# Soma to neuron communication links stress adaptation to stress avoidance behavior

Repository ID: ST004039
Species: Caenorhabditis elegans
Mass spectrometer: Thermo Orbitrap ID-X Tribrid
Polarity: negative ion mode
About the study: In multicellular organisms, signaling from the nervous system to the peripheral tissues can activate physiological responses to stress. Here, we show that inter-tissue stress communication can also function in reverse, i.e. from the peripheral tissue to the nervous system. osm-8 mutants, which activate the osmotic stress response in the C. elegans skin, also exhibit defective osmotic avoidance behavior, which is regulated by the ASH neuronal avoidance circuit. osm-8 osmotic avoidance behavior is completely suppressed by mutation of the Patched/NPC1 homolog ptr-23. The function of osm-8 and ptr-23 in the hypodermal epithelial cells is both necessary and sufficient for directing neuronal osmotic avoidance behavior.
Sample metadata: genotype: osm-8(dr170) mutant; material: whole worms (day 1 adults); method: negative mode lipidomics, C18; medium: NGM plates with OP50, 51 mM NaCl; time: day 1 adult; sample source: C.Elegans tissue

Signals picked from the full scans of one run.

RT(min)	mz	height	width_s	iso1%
25.34	283.2737	3.8e4	17	-
25.38	283.2545	3.7e4	16	-
25.40	285.0354	1.6e5	214	-
25.44	283.2743	3.5e4	14	-
25.44	283.2558	4.4e4	7	-
25.45	293.0502	3.4e4	137	-
25.47	342.9938	3.5e4	157	-
25.60	282.9755	3.4e4	84	-
25.61	338.2391	3.7e4	65	-
25.67	529.9619	3.3e4	58	-
25.69	283.2551	3.3e4	11	-
25.75	529.2732	3.9e4	75	-
25.75	527.4464	3.8e4	72	-
25.76	283.2553	4.0e4	10	-
25.78	370.0126	4.1e4	43	-
25.80	364.9784	3.7e4	65	-
25.82	534.0190	3.6e4	60	-
25.84	452.0158	5.9e4	141	-
25.84	556.9809	3.7e4	63	-
25.86	369.9969	1.1e5	257	-
25.89	390.0002	1.5e5	164	11
25.93	283.2540	3.5e4	16	-
25.96	447.9588	4.7e4	82	-
25.98	447.2699	1.0e5	202	-
25.99	367.0383	1.8e5	208	-
26.01	283.2738	3.6e4	16	-
26.04	283.9529	4.2e4	124	-
26.05	283.2557	4.2e4	17	-
26.08	501.2416	3.3e4	9	-
26.09	365.9557	7.0e4	128	-
26.10	307.9974	1.0e5	151	-
26.11	474.9775	4.7e4	82	-
26.12	362.9812	8.8e4	182	-
26.13	392.9747	6.0e4	129	-
26.15	280.9785	8.2e4	164	-
26.19	283.2559	3.8e4	6	-
26.29	258.0229	4.1e4	8	-
26.32	449.0413	1.4e5	178	-
26.32	531.0444	8.7e4	58	-
26.32	613.0474	7.4e4	5	-
